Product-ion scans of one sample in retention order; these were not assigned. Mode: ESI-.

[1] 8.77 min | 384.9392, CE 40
5-20% at m/z 276.2036 304.1557 105.9301 155.1261 73.8935 67.8868 145.1342 135.9850 139.8305.
20-50% at m/z 302.3086.
>50% at m/z 59.0140.

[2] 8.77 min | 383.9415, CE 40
5-20% at m/z 254.3265 57.5298.
20-50% at m/z 82.6560.
>50% at m/z 59.0140 235.9739.

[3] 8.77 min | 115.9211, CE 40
<5% at m/z 100.9264.
20-50% at m/z 99.9261.
>50% at m/z 115.9210.

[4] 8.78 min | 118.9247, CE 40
<5% at m/z 99.9263 101.9308 83.0758.
5-20% at m/z 101.9242.
>50% at m/z 118.9248.

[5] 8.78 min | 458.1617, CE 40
20-50% at m/z 68.9641 106.0586.
>50% at m/z 143.0464 306.0774 128.0358.

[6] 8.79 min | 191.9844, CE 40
<5% at m/z 149.1127 109.9417.
5-20% at m/z 107.9270.
>50% at m/z 59.0141.

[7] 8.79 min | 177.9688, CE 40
<5% at m/z 90.9238 108.9243 91.9317 151.9522 149.1211.
>50% at m/z 59.0140.

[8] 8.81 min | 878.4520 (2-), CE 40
20-50% at m/z 800.5240 409.1539 564.9566 1284.3407 286.6422 191.2370.
>50% at m/z 878.4460 302.2814.

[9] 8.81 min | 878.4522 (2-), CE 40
5-20% at m/z 121.0831.
20-50% at m/z 373.5810 855.6380 345.0358.
>50% at m/z 878.4503.

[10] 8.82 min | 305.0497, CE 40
>50% at m/z 93.9253 126.5309 82.0156 266.1691 176.7570 71.2110.

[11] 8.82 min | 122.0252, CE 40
20-50% at m/z 66.0352.
>50% at m/z 94.0302 122.0252.

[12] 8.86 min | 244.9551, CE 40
5-20% at m/z 143.9251 101.1342 216.8895.
20-50% at m/z 244.9558.
>50% at m/z 142.9251.

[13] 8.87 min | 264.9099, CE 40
5-20% at m/z 186.9079 159.0526.
20-50% at m/z 133.0097.
>50% at m/z 142.9252 264.9112.

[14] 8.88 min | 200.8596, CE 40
<5% at m/z 100.9263.
5-20% at m/z 59.0141.
>50% at m/z 99.9261 200.8597.

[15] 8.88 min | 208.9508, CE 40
5-20% at m/z 129.8984 152.9867.
20-50% at m/z 59.0139 107.9262.
>50% at m/z 178.9116 208.9506.

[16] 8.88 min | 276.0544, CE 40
20-50% at m/z 58.3088 131.2985.
>50% at m/z 131.0140 130.0176 257.8258.

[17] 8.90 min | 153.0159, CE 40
<5% at m/z 114.1677 85.5193 72.3543 57.3368.
5-20% at m/z 153.0162 88.9028 62.2717.
>50% at m/z 133.0098.

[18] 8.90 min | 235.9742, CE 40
<5% at m/z 235.9743 208.9510.
5-20% at m/z 191.9848.
>50% at m/z 59.0140.

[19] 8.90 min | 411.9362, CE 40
20-50% at m/z 73.0631 149.9174.
>50% at m/z 59.0139 235.9743.

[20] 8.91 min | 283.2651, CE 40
<5% at m/z 283.3403.
>50% at m/z 283.2650.

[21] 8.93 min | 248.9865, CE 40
5-20% at m/z 115.9214.
>50% at m/z 248.9855 236.9864 99.9262.

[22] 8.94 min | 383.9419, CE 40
5-20% at m/z 96.0942.
20-50% at m/z 235.9742 207.9797 264.1570 154.0412.
>50% at m/z 59.0139.

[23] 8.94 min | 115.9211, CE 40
<5% at m/z 100.9263.
20-50% at m/z 99.9261.
>50% at m/z 115.9210.

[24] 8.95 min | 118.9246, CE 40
<5% at m/z 99.9260 101.9307.
5-20% at m/z 101.9242.
>50% at m/z 118.9247.

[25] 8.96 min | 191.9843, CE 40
<5% at m/z 150.9348.
5-20% at m/z 107.9265.
>50% at m/z 59.0141.

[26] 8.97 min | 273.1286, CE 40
>50% at m/z 273.1278 188.1257 54.9216 179.9173.

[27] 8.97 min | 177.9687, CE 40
<5% at m/z 90.9236 91.9318 56.9545 166.1892.
>50% at m/z 59.0141.

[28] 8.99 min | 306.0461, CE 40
>50% at m/z 288.0362 129.9057 54.8972 55.0425.

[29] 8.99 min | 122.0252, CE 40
5-20% at m/z 119.0937 118.9753.
20-50% at m/z 66.0350.
>50% at m/z 94.0301 122.0252.

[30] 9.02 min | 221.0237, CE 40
5-20% at m/z 59.0140 89.0028 149.8177.
>50% at m/z 221.0235.

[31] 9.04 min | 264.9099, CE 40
5-20% at m/z 257.9714 96.0152.
20-50% at m/z 133.0094 220.9030.
>50% at m/z 142.9255 264.9109.

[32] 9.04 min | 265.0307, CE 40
20-50% at m/z 220.9044 157.0544 250.0375.
>50% at m/z 142.9256 133.0097.

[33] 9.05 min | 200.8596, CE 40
<5% at m/z 100.9262.
5-20% at m/z 59.0141.
>50% at m/z 99.9261 200.8597.

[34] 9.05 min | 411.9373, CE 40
>50% at m/z 59.0140 235.9737 143.4445 177.8118 126.6117 79.1352 56.6544.

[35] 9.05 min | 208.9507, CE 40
5-20% at m/z 107.9268 117.1545 62.9744.
20-50% at m/z 208.9503 59.0142.
>50% at m/z 178.9110.

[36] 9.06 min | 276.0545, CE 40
20-50% at m/z 232.0476.
>50% at m/z 130.0177 131.0145 145.0294.

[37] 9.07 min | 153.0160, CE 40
<5% at m/z 73.0645.
5-20% at m/z 153.0165 129.8887.
>50% at m/z 133.0097.

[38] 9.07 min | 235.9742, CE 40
<5% at m/z 235.9744 208.9513.
5-20% at m/z 191.9847.
>50% at m/z 59.0140.

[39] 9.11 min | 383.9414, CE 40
5-20% at m/z 61.0530 378.9916.
20-50% at m/z 235.9745 302.2991 207.9798.
>50% at m/z 59.0141.

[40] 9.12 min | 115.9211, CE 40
<5% at m/z 100.9262.
20-50% at m/z 99.9260.
>50% at m/z 115.9209.

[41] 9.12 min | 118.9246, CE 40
<5% at m/z 99.9260 101.9310 91.8755.
5-20% at m/z 101.9244.
>50% at m/z 118.9247.

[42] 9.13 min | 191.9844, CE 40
<5% at m/z 150.9341 71.9871 70.0767.
5-20% at m/z 107.9268.
>50% at m/z 59.0141.

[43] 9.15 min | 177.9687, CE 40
<5% at m/z 83.2581 98.6687 68.2428 91.9315 99.3152 60.1078 79.5816 74.5029 57.2552.
>50% at m/z 59.0141.

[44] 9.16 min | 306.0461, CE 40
>50% at m/z 288.0352 174.0248 172.9633 126.0205 297.1110 85.0164.

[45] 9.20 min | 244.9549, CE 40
<5% at m/z 165.3277 124.5554 95.4474 133.5712 104.4196 203.5568.
5-20% at m/z 114.1715.
20-50% at m/z 244.9559.
>50% at m/z 142.9254.

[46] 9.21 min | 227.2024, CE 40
5-20% at m/z 149.1328.
>50% at m/z 227.2017.

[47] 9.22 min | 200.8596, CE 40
<5% at m/z 100.9262.
5-20% at m/z 59.0141.
>50% at m/z 99.9261 200.8598.

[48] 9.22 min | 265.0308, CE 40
20-50% at m/z 221.0222 220.9029 131.0131 217.1120 73.0543 192.9666.
>50% at m/z 142.9251 133.0096.

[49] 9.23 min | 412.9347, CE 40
20-50% at m/z 250.0368 50.9102.
>50% at m/z 59.0140 101.1329 99.9420 399.4544 397.8326 315.2552 86.9419.

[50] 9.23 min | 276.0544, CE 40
>50% at m/z 131.0139 130.0178 145.0302 208.3437 62.8130 68.4273 67.4041.

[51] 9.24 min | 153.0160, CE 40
<5% at m/z 75.8512 100.2012 59.7801.
5-20% at m/z 153.0164 114.3928.
>50% at m/z 133.0098.

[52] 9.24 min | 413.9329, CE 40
>50% at m/z 183.8760 235.9753 59.0140 73.9992.

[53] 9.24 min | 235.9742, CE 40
<5% at m/z 208.9508.
5-20% at m/z 191.9845 235.9741.
>50% at m/z 59.0140.

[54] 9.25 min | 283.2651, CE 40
<5% at m/z 153.8830.
>50% at m/z 283.2651.

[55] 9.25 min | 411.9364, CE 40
20-50% at m/z 211.1725.
>50% at m/z 59.0140 235.9751 154.9567.

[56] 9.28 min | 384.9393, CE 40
20-50% at m/z 207.9798 302.2769 324.2007 310.2539 141.8701 105.8867 342.1237 255.2387.
>50% at m/z 59.0139.

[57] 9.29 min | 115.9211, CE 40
<5% at m/z 100.9262.
20-50% at m/z 99.9261.
>50% at m/z 115.9210.

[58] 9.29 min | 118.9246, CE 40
<5% at m/z 101.9242 99.9262 101.9309.
>50% at m/z 118.9247.

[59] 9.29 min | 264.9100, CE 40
>50% at m/z 133.0100 142.9258 264.9099.

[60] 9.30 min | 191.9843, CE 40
<5% at m/z 85.0302 149.1251 96.9114 106.9185.
5-20% at m/z 107.9267.
>50% at m/z 59.0141.

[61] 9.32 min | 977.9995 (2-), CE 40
<5% at m/z 269.0602 419.2498 269.0272.
5-20% at m/z 969.4927 968.9919 969.9833 962.9757 963.4963 225.1001 243.1104 201.1013.
>50% at m/z 978.0000.

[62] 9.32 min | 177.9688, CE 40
<5% at m/z 154.1190 149.0605 173.0224.
>50% at m/z 59.0141.

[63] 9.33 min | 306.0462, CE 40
>50% at m/z 174.0242 288.0350 302.2849 175.0208 68.9642 244.8747 109.0221.

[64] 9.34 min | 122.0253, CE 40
5-20% at m/z 63.0142.
20-50% at m/z 66.0352.
>50% at m/z 94.0302 122.0252.

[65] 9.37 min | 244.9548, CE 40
<5% at m/z 94.0191 53.0265 107.9479.
5-20% at m/z 143.9258.
20-50% at m/z 244.9555.
>50% at m/z 142.9254.

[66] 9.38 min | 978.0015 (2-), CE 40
5-20% at m/z 341.9148 193.8193 852.3858 182.5891 568.0522 246.8695.
20-50% at m/z 1348.3435 816.8984.
>50% at m/z 978.0021.

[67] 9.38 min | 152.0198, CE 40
5-20% at m/z 152.0199 73.9420.
20-50% at m/z 133.0097.
>50% at m/z 132.0133.

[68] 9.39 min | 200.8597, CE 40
<5% at m/z 100.9263.
5-20% at m/z 59.0141.
>50% at m/z 99.9261 200.8598.

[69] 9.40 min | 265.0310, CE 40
20-50% at m/z 131.0148.
>50% at m/z 133.0089 142.9253.

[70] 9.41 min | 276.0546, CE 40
20-50% at m/z 276.0553 160.9996 144.0476 100.9517 198.2081 125.9891 243.7880.
>50% at m/z 131.0142 130.0181 144.0334.

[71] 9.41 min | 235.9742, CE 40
<5% at m/z 235.9740 208.9510.
5-20% at m/z 191.9846.
>50% at m/z 59.0140.

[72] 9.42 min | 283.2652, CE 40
<5% at m/z 60.0271.
>50% at m/z 283.2650.

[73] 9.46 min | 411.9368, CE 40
>50% at m/z 59.0140 223.1077 54.9579 53.0561.

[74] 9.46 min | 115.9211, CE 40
<5% at m/z 100.9262.
20-50% at m/z 99.9261.
>50% at m/z 115.9210.

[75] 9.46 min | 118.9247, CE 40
<5% at m/z 99.9259 101.9307 102.9298.
5-20% at m/z 101.9243.
>50% at m/z 118.9247.

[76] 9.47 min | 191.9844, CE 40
<5% at m/z 107.9266 108.0660 86.8089.
>50% at m/z 59.0140.

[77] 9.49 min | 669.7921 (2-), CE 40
>50% at m/z 1123.7904 227.0664 202.9560 242.2171.

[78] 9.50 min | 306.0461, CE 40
20-50% at m/z 126.8366 90.9552.
>50% at m/z 174.0244 288.0353 175.0208 304.1697 191.8783.

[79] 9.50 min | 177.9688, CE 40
<5% at m/z 91.9318 151.9537 119.9243.
5-20% at m/z 90.9238.
>50% at m/z 59.0141.

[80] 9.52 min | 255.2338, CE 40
<5% at m/z 63.8081.
>50% at m/z 255.2338.

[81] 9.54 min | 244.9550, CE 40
<5% at m/z 201.0187 80.9686 57.9878.
5-20% at m/z 143.9262.
20-50% at m/z 244.9557.
>50% at m/z 142.9254.

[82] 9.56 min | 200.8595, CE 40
<5% at m/z 100.9263.
5-20% at m/z 59.0141.
>50% at m/z 99.9262 200.8598.

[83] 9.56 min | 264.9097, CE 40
5-20% at m/z 220.9030.
20-50% at m/z 221.0243.
>50% at m/z 133.0093 142.9253 264.9106.

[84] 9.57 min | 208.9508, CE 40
5-20% at m/z 94.0902.
20-50% at m/z 208.9512 59.0142.
>50% at m/z 178.9113.

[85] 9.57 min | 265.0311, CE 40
5-20% at m/z 225.7879 53.0026.
20-50% at m/z 131.0138 265.0292.
>50% at m/z 133.0098 142.9253.

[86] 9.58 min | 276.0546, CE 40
20-50% at m/z 276.0546 145.0293 232.0467 237.1707 236.9676 102.8946.
>50% at m/z 130.0173 131.0140.

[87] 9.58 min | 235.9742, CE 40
<5% at m/z 235.9742 208.9512.
5-20% at m/z 191.9846.
>50% at m/z 59.0140.

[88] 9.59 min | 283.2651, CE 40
<5% at m/z 145.9536.
>50% at m/z 283.2651.

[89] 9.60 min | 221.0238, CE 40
<5% at m/z 177.9685.
5-20% at m/z 89.0026 59.0140.
>50% at m/z 221.0237.

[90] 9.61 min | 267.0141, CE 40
20-50% at m/z 227.9776.
>50% at m/z 142.9254 267.0158.

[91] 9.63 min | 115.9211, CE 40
<5% at m/z 100.9264.
20-50% at m/z 99.9261.
>50% at m/z 115.9210.

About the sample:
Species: Mus musculus
MS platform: Thermo Q Exactive HF hybrid Orbitrap
Run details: material: anterior cingulate cortex; genotype: Shank3b knockout; treatment: KO; sample source: Anterior Cingulate Cortex; chromatography: Reversed phase; Thermo Hypersil GOLD aQ (100 x 2.1mm,1.9um)
Project: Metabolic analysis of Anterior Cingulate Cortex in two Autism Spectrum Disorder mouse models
